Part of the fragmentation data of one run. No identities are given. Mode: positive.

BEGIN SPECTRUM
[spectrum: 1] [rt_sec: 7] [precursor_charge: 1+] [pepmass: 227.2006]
ProductMz	Relative intensity %
69.038	1
100.112	4
106.006	1
114.091	2
143.096	1
154.996	1
165.049	1
171.116	1
177.912	1
181.086	2
199.113	2
209.164	9
227.201	100
END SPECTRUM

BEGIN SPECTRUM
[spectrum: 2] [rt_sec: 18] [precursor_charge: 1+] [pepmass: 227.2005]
ProductMz	Relative intensity %
57.993	1
100.111	5
114.091	2
134.121	1
143.083	1
146.901	1
199.060	2
199.112	2
209.165	8
227.200	100
END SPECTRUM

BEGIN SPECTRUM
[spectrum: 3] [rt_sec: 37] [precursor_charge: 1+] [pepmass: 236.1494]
ProductMz	Relative intensity %
121.075	1
144.101	1
176.106	1
192.101	1
218.078	2
218.115	2
236.148	100
END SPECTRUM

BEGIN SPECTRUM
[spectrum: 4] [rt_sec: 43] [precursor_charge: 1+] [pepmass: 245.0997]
ProductMz	Relative intensity %
51.910	1
67.954	1
99.043	1
109.074	1
119.882	1
135.043	1
161.058	1
164.983	2
171.116	1
175.109	1
185.095	2
185.132	1
186.099	1
199.074	1
199.111	2
203.105	2
210.095	1
213.090	1
217.085	1
217.122	2
218.007	1
227.105	2
227.142	1
230.088	2
245.097	100
END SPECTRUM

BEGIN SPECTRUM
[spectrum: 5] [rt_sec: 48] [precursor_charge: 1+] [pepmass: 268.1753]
ProductMz	Relative intensity %
73.028	3
124.039	2
136.061	100
140.106	6
208.097	2
209.091	3
222.075	4
222.113	3
232.059	3
240.152	3
250.067	8
250.105	7
END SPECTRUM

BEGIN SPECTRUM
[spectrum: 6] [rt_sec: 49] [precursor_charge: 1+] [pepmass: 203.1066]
ProductMz	Relative intensity %
64.058	1
68.025	1
76.971	1
116.070	2
127.038	1
129.101	4
131.085	2
133.101	2
141.877	1
143.084	2
144.064	2
144.102	1
147.079	2
157.101	5
159.080	2
159.091	1
159.115	3
161.059	2
161.095	26
162.185	2
175.050	2
175.075	5
175.086	2
175.111	9
185.057	2
185.093	5
189.020	2
203.104	100
END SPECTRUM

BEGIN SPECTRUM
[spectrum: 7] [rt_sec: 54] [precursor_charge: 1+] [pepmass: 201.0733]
ProductMz	Relative intensity %
71.096	1
81.115	1
145.064	1
155.082	2
159.079	3
159.115	1
169.096	1
170.014	1
173.059	4
173.095	5
173.131	3
173.927	1
177.069	8
183.080	3
183.115	2
184.096	2
201.071	100
END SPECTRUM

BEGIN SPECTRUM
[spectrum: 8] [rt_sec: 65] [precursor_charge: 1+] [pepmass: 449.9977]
ProductMz	Relative intensity %
59.060	18
171.077	3
188.070	5
192.047	3
194.027	3
220.043	6
221.050	56
247.051	3
264.031	8
265.040	100
358.091	2
360.114	2
404.100	3
404.141	3
414.127	3
432.089	2
432.138	8
449.998	23
END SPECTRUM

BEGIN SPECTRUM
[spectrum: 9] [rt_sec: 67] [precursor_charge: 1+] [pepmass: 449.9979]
ProductMz	Relative intensity %
59.058	2
59.061	18
171.076	3
188.070	3
193.057	4
204.048	2
220.043	4
221.050	55
237.045	2
264.031	8
265.039	100
388.109	2
404.141	3
432.096	3
432.140	5
449.997	22
END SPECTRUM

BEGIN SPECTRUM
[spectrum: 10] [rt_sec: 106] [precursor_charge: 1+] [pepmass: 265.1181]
ProductMz	Relative intensity %
176.109	1
180.089	1
203.118	1
204.102	1
205.098	1
206.080	1
206.118	1
219.078	1
219.113	3
220.096	1
221.093	1
221.130	1
229.098	1
233.092	1
237.090	1
237.125	1
247.075	2
247.107	17
247.145	2
248.089	2
265.120	100
END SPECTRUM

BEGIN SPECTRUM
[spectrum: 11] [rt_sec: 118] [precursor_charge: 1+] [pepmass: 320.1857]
ProductMz	Relative intensity %
194.118	1
196.133	1
206.049	2
206.117	1
217.098	1
228.103	1
230.154	1
232.118	1
246.114	1
258.149	1
259.106	1
260.109	1
260.129	1
261.088	1
261.123	1
274.071	1
274.109	2
275.102	1
276.162	1
284.128	1
292.083	1
292.121	1
302.068	1
302.106	3
302.141	4
303.098	2
303.134	1
320.185	100
END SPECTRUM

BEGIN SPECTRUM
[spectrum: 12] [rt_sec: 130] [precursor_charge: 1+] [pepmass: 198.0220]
ProductMz	Relative intensity %
124.075	1
152.070	1
156.065	1
166.086	1
170.080	1
180.065	3
180.100	1
198.021	100
END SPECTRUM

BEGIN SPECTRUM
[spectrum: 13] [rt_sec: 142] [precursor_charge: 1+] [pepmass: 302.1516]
ProductMz	Relative intensity %
228.123	1
242.137	1
256.097	1
274.108	1
284.091	1
302.149	100
END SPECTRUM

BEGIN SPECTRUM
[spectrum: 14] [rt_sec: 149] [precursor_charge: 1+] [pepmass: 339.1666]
ProductMz	Relative intensity %
124.075	1
152.070	2
153.065	1
226.082	15
236.067	1
261.124	1
267.181	5
275.100	1
277.165	7
279.101	1
279.134	1
289.118	1
293.113	2
293.151	1
294.135	1
295.176	4
303.097	1
303.135	1
304.081	1
304.117	1
307.093	1
307.128	3
311.126	1
321.107	5
321.148	8
322.092	1
322.128	1
339.164	100
END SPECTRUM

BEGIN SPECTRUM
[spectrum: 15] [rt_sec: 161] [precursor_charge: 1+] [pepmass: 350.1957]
ProductMz	Relative intensity %
258.113	1
261.122	1
286.108	1
290.100	1
290.140	1
291.095	1
304.082	1
304.117	2
305.149	1
306.173	1
314.102	1
314.138	1
318.091	1
322.128	1
332.075	1
332.114	4
332.150	3
332.186	2
333.106	1
333.143	1
350.194	100
END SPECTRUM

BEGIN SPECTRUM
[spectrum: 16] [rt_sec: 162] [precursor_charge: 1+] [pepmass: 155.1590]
ProductMz	Relative intensity %
91.054	16
92.060	26
93.066	1
121.097	71
155.158	100
END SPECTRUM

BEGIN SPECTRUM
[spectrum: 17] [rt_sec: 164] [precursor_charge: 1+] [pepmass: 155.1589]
ProductMz	Relative intensity %
91.054	16
92.060	28
121.098	73
155.159	100
END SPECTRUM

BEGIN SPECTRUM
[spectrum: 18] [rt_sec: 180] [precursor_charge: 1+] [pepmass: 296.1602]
ProductMz	Relative intensity %
162.102	1
250.107	1
278.101	2
278.135	1
296.159	100
END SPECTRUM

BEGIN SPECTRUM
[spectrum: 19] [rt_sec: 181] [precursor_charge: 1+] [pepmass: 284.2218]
ProductMz	Relative intensity %
117.054	2
133.085	1
170.092	1
206.080	1
220.096	1
224.089	1
238.106	1
240.136	1
240.170	1
242.101	1
248.090	1
252.085	1
252.123	1
266.102	3
266.151	7
266.174	1
284.220	100
END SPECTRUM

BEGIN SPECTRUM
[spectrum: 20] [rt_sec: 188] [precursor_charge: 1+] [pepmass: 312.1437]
ProductMz	Relative intensity %
138.091	5
140.106	9
165.091	4
175.075	7
202.085	3
206.117	3
207.101	15
220.096	4
234.112	6
235.132	8
238.107	7
248.091	8
248.127	6
252.086	5
252.122	7
262.070	3
262.106	7
266.101	8
266.138	39
276.085	7
276.122	12
280.082	5
280.118	24
294.100	22
294.131	30
294.172	4
294.207	3
312.147	100
END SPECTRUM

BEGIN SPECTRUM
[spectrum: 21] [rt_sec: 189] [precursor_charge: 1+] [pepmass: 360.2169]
ProductMz	Relative intensity %
174.058	1
186.124	1
191.080	1
201.124	1
224.092	1
229.120	1
242.124	1
272.131	1
288.122	1
297.128	1
298.152	1
300.129	1
310.094	1
314.098	2
314.137	2
315.134	1
316.160	1
324.130	1
328.089	1
328.126	1
332.115	1
332.155	1
342.102	2
342.142	6
342.178	1
343.130	1
343.166	1
360.216	100
END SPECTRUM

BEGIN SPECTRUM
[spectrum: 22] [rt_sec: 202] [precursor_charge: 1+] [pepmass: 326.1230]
ProductMz	Relative intensity %
206.080	8
212.127	18
220.095	10
232.096	9
234.112	10
236.127	8
238.106	7
248.091	30
252.159	8
258.133	8
262.107	24
262.142	8
264.121	12
266.101	63
266.138	10
276.085	28
276.123	15
280.116	29
280.156	11
290.101	37
290.137	9
294.095	37
294.132	12
308.111	83
308.148	33
308.184	21
308.220	9
326.118	100
END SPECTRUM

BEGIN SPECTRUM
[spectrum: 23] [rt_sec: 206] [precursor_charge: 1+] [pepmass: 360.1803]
ProductMz	Relative intensity %
202.107	1
343.089	1
343.125	1
360.180	100
END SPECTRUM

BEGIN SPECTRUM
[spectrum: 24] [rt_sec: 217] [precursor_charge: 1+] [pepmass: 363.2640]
ProductMz	Relative intensity %
318.132	1
332.111	1
346.126	2
346.163	1
346.200	1
363.264	100
END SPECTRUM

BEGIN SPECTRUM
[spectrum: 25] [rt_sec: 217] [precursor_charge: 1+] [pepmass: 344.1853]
ProductMz	Relative intensity %
60.080	1
148.112	21
149.115	2
158.072	8
159.080	4
160.088	1
200.972	1
204.078	5
205.081	1
216.968	1
238.988	2
266.983	1
284.994	10
285.996	1
326.171	1
327.130	1
344.185	100
END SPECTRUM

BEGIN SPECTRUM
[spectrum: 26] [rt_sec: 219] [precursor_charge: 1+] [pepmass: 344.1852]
ProductMz	Relative intensity %
58.065	1
60.080	2
148.112	17
158.072	36
159.080	14
160.088	7
200.973	10
204.078	23
205.081	2
216.968	5
238.988	9
256.999	2
266.983	3
284.994	50
285.997	4
344.186	100
END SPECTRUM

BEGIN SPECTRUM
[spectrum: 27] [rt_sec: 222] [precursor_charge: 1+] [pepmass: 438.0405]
ProductMz	Relative intensity %
87.031	7
146.045	6
152.070	9
166.098	7
173.096	6
178.086	6
191.106	10
192.101	14
211.084	7
220.095	7
220.133	7
238.107	44
246.112	8
248.127	11
251.115	8
252.122	62
253.126	10
264.122	8
265.130	18
266.138	100
267.141	16
293.125	12
296.112	29
297.115	6
310.128	14
311.135	71
312.139	12
438.040	34
END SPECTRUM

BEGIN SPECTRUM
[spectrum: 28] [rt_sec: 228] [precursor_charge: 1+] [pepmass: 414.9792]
ProductMz	Relative intensity %
59.941	21
67.093	30
75.032	22
78.024	23
88.079	25
119.023	26
123.890	27
125.878	25
185.026	37
203.037	27
253.123	43
253.151	24
264.125	23
292.693	25
297.799	26
355.655	26
369.141	48
383.183	100
387.145	39
397.137	55
END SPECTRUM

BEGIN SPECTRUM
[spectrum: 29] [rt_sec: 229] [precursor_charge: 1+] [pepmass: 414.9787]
ProductMz	Relative intensity %
185.026	100
203.037	62
348.965	44
369.135	37
END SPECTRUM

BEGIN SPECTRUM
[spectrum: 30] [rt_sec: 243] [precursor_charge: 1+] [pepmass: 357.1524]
ProductMz	Relative intensity %
208.118	10
209.122	12
225.092	1
229.200	1
239.107	2
241.123	2
251.107	2
255.102	2
265.124	2
266.200	2
275.206	3
283.101	2
283.130	3
284.211	1
293.116	2
297.119	3
297.150	3
307.101	2
311.130	6
311.166	4
315.160	1
321.146	1
325.084	1
325.171	2
329.141	3
339.128	5
339.168	4
357.149	100
END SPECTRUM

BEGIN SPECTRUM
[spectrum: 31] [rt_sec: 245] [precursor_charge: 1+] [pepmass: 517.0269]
ProductMz	Relative intensity %
69.033	10
79.021	20
86.096	3
95.049	2
97.028	24
99.044	3
101.060	7
115.039	4
122.869	2
123.137	3
127.912	2
135.081	3
151.076	2
155.070	3
177.092	3
194.119	4
227.107	3
230.920	3
241.086	2
258.932	8
260.929	100
322.088	4
362.128	2
381.175	2
407.151	3
457.149	2
473.181	4
499.157	12
END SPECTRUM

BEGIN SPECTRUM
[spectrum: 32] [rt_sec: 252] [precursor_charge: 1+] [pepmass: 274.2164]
ProductMz	Relative intensity %
214.088	1
214.160	1
218.118	1
228.100	3
230.118	1
232.094	1
242.046	1
242.082	1
244.117	1
246.077	1
246.112	2
246.151	1
256.062	1
256.095	5
256.135	1
256.171	1
256.205	2
274.215	100
END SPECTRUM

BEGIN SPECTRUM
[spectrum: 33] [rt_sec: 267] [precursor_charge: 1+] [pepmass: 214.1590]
ProductMz	Relative intensity %
213.070	21
214.075	12
214.124	6
214.158	100
END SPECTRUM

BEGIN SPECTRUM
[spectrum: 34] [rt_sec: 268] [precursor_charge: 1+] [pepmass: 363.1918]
ProductMz	Relative intensity %
210.076	1
257.115	1
299.100	1
299.129	1
303.132	1
317.140	1
319.160	1
327.123	1
327.161	1
331.127	1
331.164	1
345.137	2
345.176	1
363.191	100
END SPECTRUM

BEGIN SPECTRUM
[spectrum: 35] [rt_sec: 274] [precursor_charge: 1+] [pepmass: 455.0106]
ProductMz	Relative intensity %
81.033	16
127.038	31
139.031	14
153.055	25
201.057	18
208.258	9
220.954	100
248.948	9
388.995	16
END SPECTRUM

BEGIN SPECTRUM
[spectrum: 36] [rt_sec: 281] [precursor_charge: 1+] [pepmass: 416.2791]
ProductMz	Relative intensity %
135.080	1
138.127	2
164.143	3
177.150	2
178.159	2
185.164	2
188.143	2
189.075	2
190.158	9
197.133	1
215.142	1
218.190	2
259.132	3
274.216	24
335.147	2
353.156	2
354.278	1
356.113	1
356.150	2
370.132	1
370.168	2
370.272	2
380.258	5
381.151	1
384.149	2
398.164	5
398.268	62
416.284	100
END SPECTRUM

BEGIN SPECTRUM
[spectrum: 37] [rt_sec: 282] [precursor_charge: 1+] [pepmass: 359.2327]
ProductMz	Relative intensity %
107.085	6
122.096	6
133.101	10
135.080	12
146.096	3
149.096	16
160.111	4
161.095	15
164.106	12
176.106	10
178.122	9
188.106	4
196.132	15
204.101	4
205.133	85
233.129	6
251.138	7
264.121	6
299.102	3
299.134	4
312.194	3
313.146	3
327.134	4
341.146	3
341.181	4
341.224	5
342.206	5
359.237	100
END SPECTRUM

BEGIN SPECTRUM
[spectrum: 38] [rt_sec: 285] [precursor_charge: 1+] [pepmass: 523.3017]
ProductMz	Relative intensity %
95.048	7
123.079	9
147.079	7
151.074	8
165.089	7
167.069	6
169.085	7
178.122	8
181.085	7
196.132	7
271.132	6
289.105	7
336.249	6
381.164	7
405.271	12
406.253	7
423.285	34
444.308	8
455.253	6
461.177	11
473.263	39
477.182	9
487.180	7
491.146	11
491.274	14
505.204	14
505.286	23
523.295	100
END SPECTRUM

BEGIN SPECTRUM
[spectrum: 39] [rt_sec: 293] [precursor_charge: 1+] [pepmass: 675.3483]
ProductMz	Relative intensity %
176.106	28
177.110	4
206.117	3
216.101	1
234.112	3
235.114	1
293.148	1
601.346	25
602.349	11
603.353	2
675.346	100
END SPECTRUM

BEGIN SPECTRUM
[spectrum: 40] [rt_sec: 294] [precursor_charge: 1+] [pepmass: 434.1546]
ProductMz	Relative intensity %
138.127	38
139.130	4
306.242	12
307.245	2
416.297	1
434.153	100
END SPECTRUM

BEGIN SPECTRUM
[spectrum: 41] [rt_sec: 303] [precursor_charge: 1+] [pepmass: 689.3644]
ProductMz	Relative intensity %
81.060	1
190.122	23
191.128	2
220.133	11
248.127	18
249.131	2
307.166	3
615.362	20
616.366	4
689.362	100
END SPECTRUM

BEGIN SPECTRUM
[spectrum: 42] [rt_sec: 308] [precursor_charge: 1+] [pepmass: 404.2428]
ProductMz	Relative intensity %
304.226	2
344.221	53
404.238	100
END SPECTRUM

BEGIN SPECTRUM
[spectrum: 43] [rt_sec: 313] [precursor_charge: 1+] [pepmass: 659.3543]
ProductMz	Relative intensity %
176.107	27
177.111	4
206.117	4
207.119	1
216.101	1
234.112	4
585.352	22
586.355	12
587.358	2
659.352	100
END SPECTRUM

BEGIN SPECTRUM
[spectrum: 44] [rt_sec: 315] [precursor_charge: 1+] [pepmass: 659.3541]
ProductMz	Relative intensity %
176.107	23
177.113	2
206.117	4
216.102	1
234.112	3
585.352	22
586.355	7
659.352	100
END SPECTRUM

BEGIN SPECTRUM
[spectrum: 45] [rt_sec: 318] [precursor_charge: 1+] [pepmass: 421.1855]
ProductMz	Relative intensity %
241.124	6
269.117	5
283.131	6
287.126	5
297.148	8
301.142	6
311.162	5
315.158	9
325.142	6
329.139	8
339.158	9
343.122	7
343.151	9
357.130	6
357.171	14
359.147	7
359.183	5
361.128	8
361.163	9
375.136	6
375.181	10
377.156	9
385.161	9
389.119	12
389.163	7
403.126	9
403.176	15
421.190	100
END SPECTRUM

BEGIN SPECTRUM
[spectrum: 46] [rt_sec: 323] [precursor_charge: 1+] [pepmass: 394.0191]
ProductMz	Relative intensity %
181.041	78
194.049	53
227.047	18
234.080	48
248.096	44
249.103	100
264.092	25
266.107	22
302.103	16
302.140	16
316.120	24
316.155	19
320.148	21
330.135	16
334.129	21
334.164	31
344.151	16
348.144	20
348.181	26
358.164	25
362.122	32
362.158	68
376.007	47
376.141	36
376.177	55
376.215	31
376.246	19
394.024	85
END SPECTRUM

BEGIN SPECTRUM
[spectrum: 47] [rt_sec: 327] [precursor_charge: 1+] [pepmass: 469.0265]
ProductMz	Relative intensity %
81.033	40
91.021	9
115.021	4
117.036	6
139.031	14
140.038	8
141.027	4
141.054	61
153.054	11
154.907	4
159.047	5
167.070	3
169.049	5
183.065	12
201.058	4
202.065	5
206.939	4
209.080	4
218.957	5
220.954	100
227.089	3
248.949	4
275.090	3
310.965	4
328.974	3
385.002	3
403.011	7
451.017	4
END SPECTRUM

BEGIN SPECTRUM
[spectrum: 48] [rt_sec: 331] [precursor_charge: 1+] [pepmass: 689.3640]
ProductMz	Relative intensity %
176.106	46
177.112	5
184.074	1
206.117	5
216.102	1
222.972	1
234.111	5
293.149	1
601.346	35
602.348	12
689.362	100
END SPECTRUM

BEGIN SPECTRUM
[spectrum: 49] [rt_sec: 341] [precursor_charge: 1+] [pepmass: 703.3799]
ProductMz	Relative intensity %
74.905	2
76.970	2
111.044	2
122.957	2
163.112	2
187.184	2
190.122	34
191.131	2
220.133	14
236.237	2
248.127	23
259.213	2
615.362	27
631.101	2
703.378	100
END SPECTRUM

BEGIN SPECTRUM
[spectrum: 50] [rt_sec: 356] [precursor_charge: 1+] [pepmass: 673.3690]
ProductMz	Relative intensity %
52.966	2
70.036	2
81.954	2
92.929	4
95.050	2
135.108	3
135.116	3
139.872	2
151.075	4
156.102	33
168.100	2
170.943	3
176.106	34
206.118	6
234.113	5
235.982	3
236.841	2
243.137	3
252.001	2
317.143	2
366.780	2
407.412	2
585.352	31
615.834	3
673.370	100
END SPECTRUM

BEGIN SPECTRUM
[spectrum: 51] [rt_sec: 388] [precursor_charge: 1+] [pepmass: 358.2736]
ProductMz	Relative intensity %
298.144	1
312.164	1
312.198	1
314.176	1
326.140	1
330.172	1
340.156	2
340.193	1
358.272	100
END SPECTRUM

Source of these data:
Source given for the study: environmental samples
Mass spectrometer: LTQ Orbitrap Elite
Study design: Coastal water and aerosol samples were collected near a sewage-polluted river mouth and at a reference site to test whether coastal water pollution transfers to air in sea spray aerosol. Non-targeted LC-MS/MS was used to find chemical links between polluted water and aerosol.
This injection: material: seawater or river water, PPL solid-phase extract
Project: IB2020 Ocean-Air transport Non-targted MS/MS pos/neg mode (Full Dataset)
